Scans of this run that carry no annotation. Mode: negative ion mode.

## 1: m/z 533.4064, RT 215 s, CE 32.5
strong (>30%): 59.0123 473.3855
medium (5-30%): 219.0864 387.2760 457.3543
weak (<5%): 55.8928 161.1805 375.8575

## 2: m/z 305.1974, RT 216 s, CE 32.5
strong (>30%): 219.0873 289.1667 305.1974
medium (5-30%): 59.0122 141.0158 219.1087
weak (<5%): 79.9841

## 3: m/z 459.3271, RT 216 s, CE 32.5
strong (>30%): 459.3271
medium (5-30%): 51.0373
weak (<5%): 51.0353 162.8568 289.0914 341.6838 447.2879

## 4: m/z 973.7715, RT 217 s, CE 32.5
strong (>30%): 74.8823 115.9186 137.1495 158.9743 213.1857 325.1840 730.4046 816.6791

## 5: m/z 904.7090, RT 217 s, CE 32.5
strong (>30%): 78.9574 168.0421 255.2328 830.7134
medium (5-30%): 89.0227 169.0458 175.8982 339.3244 357.9192 367.3581 395.3917 827.6979 829.7141
weak (<5%): 94.0252 172.0509 177.8479 227.1993 286.0613 351.9795 458.3630

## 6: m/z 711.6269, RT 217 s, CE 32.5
strong (>30%): 61.9868
weak (<5%): 59.0123 393.3939 651.6406

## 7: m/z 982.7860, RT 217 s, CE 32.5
strong (>30%): 255.2328 281.2485
medium (5-30%): 281.2798
weak (<5%): 78.9573 101.0758 197.1662 238.2764 307.7704 326.2994 384.1909 414.3982 477.5435 781.2217 982.7847

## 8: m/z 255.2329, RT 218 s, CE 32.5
strong (>30%): 255.2327
weak (<5%): 91.5683

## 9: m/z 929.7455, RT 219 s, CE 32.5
strong (>30%): 78.9573 124.9994 132.0626 137.9610 168.0421 191.9895 218.0925 311.6956 329.2903 383.8972 395.1360

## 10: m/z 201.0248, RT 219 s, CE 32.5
strong (>30%): 59.0123
medium (5-30%): 87.0073 157.0345 201.0251
weak (<5%): 57.0332 113.0599 116.1073 159.0138 177.8028

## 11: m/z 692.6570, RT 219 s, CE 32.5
strong (>30%): 59.0123
weak (<5%): 130.9130 138.9481 632.6287

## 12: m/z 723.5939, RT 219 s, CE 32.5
strong (>30%): 59.0123
medium (5-30%): 407.4068 663.6473
weak (<5%): 90.0277 237.2219 364.3682 380.3880 392.3877 393.3926 406.4066 633.6401 664.9534

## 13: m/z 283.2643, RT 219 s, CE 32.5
strong (>30%): 283.2643
weak (<5%): 223.0278

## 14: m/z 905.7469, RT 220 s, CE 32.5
strong (>30%): 255.2321
medium (5-30%): 78.9573 114.9656 168.0413 229.8073 256.2362 517.3906 787.2208

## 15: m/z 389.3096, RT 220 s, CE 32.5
strong (>30%): 59.0123

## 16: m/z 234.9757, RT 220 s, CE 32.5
strong (>30%): 59.0123
medium (5-30%): 207.9516
weak (<5%): 218.2291 234.9756

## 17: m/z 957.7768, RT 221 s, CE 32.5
strong (>30%): 82.1114 108.1250 204.1385 225.7534 536.5957

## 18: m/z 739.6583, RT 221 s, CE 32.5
strong (>30%): 61.9868
medium (5-30%): 59.0122
weak (<5%): 51.9367 59.0097 75.0894 198.1905 208.9603 291.0294 378.3836 556.2528 565.5883

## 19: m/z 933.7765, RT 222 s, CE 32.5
strong (>30%): 255.2341 256.2357
medium (5-30%): 262.1635 395.3893 424.7853 478.6663 880.7167

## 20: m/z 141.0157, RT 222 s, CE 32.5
strong (>30%): 59.0123

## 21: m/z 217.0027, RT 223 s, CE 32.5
strong (>30%): 59.0122 174.9917
medium (5-30%): 61.9867 217.0023
weak (<5%): 53.9034 63.0151 84.0698

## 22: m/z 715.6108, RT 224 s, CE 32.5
strong (>30%): 59.0123
weak (<5%): 226.1569 323.0936 442.9476

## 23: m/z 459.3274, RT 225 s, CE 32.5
strong (>30%): 459.3271
medium (5-30%): 51.0375
weak (<5%): 51.0353 59.0121 60.0016 189.8601

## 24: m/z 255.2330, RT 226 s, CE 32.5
strong (>30%): 255.2327
weak (<5%): 255.1766 255.2878

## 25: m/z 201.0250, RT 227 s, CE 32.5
strong (>30%): 59.0123
medium (5-30%): 87.0072 157.0346 201.0245
weak (<5%): 69.9881 73.0277 113.0597 135.8972 139.1109 158.9853 159.0138

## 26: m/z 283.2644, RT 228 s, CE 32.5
strong (>30%): 283.2642

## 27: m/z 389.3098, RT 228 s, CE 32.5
strong (>30%): 59.0123

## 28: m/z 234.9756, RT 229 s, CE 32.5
strong (>30%): 59.0123
medium (5-30%): 207.9516
weak (<5%): 72.9469 131.9717 148.9378 175.9621 190.9844 234.9760

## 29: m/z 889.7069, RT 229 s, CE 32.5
strong (>30%): 62.8994 68.9085 377.0417 512.8688 569.2918 806.3599

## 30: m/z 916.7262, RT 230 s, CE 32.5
strong (>30%): 281.2458 437.9482 445.7920 462.9938 606.8372 874.0029

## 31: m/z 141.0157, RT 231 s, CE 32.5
strong (>30%): 59.0123
weak (<5%): 99.0050

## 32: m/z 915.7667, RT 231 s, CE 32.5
strong (>30%): 63.9833 66.1305 73.3499 91.5669 119.5009 477.3481 716.4270

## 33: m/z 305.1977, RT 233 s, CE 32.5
strong (>30%): 59.0123 141.0163 219.0874 289.1663 305.1972
weak (<5%): 53.0630 54.0173 73.0724 134.0729 297.3503

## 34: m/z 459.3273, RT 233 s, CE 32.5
strong (>30%): 459.3269
weak (<5%): 51.0373 59.0122 110.9902 129.0540 133.1346 190.8737 232.7565 262.8097 303.3672 347.2371 399.9824

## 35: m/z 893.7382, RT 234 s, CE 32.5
strong (>30%): 117.1542 131.9994 312.7464 405.1933 430.7319 464.4800 816.5981 836.0549

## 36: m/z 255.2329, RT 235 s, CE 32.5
strong (>30%): 255.2328

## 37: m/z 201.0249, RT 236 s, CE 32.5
strong (>30%): 59.0123
medium (5-30%): 87.0072 157.0346 201.0247
weak (<5%): 83.8837 97.0646 99.0435 113.0593 139.0753 139.1116 157.0852 158.9861 159.0137 162.0581

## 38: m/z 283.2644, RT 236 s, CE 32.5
strong (>30%): 283.2642
weak (<5%): 283.1382 283.1976

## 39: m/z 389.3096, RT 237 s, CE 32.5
strong (>30%): 59.0123

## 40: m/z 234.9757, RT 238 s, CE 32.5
strong (>30%): 59.0123
medium (5-30%): 207.9521
weak (<5%): 102.9321 131.9716 148.9382 175.9613 234.9758

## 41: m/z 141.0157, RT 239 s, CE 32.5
strong (>30%): 59.0123

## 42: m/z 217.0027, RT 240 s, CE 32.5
strong (>30%): 59.0123 174.9915 217.0027
medium (5-30%): 61.9868 170.8871
weak (<5%): 55.8981 87.0070 87.0426 161.1764

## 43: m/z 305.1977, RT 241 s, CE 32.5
strong (>30%): 219.0873 289.1661 305.1971
medium (5-30%): 59.0123 141.0158 163.0782 214.0600
weak (<5%): 59.9042

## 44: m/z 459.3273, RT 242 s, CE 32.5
strong (>30%): 459.3270
weak (<5%): 51.0354 51.0373 62.8961 311.7343 389.2972 455.0569

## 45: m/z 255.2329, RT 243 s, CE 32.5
strong (>30%): 255.2327
weak (<5%): 255.1899 255.2878

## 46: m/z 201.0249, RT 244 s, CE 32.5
strong (>30%): 59.0123
medium (5-30%): 87.0072 157.0346 201.0247
weak (<5%): 50.0702 70.0203 97.0643 105.8798 113.0598 159.0137

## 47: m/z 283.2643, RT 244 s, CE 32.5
strong (>30%): 283.2641
weak (<5%): 283.1381 283.2001

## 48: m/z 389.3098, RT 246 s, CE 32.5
strong (>30%): 59.0123

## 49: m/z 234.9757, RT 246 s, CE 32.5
strong (>30%): 59.0123
medium (5-30%): 207.9519
weak (<5%): 148.9381 176.9422 190.9838 234.9752

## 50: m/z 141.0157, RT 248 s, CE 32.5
strong (>30%): 59.0123

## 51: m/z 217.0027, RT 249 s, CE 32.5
strong (>30%): 59.0123 174.9915
medium (5-30%): 61.9867 170.8864 217.0025
weak (<5%): 92.1209 115.9458 132.9802 162.8555

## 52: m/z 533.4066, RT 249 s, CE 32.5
strong (>30%): 59.0123 473.3854
medium (5-30%): 219.0874 387.2762 457.3540
weak (<5%): 103.8984 111.8740 281.7425 370.9926 385.9380 389.8160 441.0824

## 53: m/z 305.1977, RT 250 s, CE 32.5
strong (>30%): 59.0123 219.0873 289.1663 305.1971
medium (5-30%): 141.0156 163.0782
weak (<5%): 154.1376

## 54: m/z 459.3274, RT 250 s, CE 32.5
strong (>30%): 459.3271
medium (5-30%): 51.0374
weak (<5%): 59.0124 255.7417 277.9162

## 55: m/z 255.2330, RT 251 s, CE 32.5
strong (>30%): 255.2327
weak (<5%): 255.2878

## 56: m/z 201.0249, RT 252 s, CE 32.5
strong (>30%): 59.0123
medium (5-30%): 87.0072 157.0348 201.0248
weak (<5%): 57.0327 61.9958 77.8933 99.9240 113.0593 159.0139

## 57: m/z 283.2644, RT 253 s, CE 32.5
strong (>30%): 283.2642
weak (<5%): 201.0240

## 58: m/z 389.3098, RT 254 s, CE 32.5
strong (>30%): 59.0123

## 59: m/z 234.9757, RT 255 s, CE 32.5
strong (>30%): 59.0123
medium (5-30%): 207.9521
weak (<5%): 131.9717 148.9386 175.9618 190.9866 221.0698 234.9752

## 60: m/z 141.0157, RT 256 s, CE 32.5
strong (>30%): 59.0123

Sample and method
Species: Homo sapiens
Instrument: Thermo Q Exactive Orbitrap
Material: whole blood
Clinical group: MSUD after liver transplant
Method: reversed-phase C18, negative mode
Extract: methanol
Sample: disease state: Pool of MSUD with transplant; chromatography: Reversed phase; Phenomenex Kinetex C18 (30 x 2.1mm,1.7um)
Title: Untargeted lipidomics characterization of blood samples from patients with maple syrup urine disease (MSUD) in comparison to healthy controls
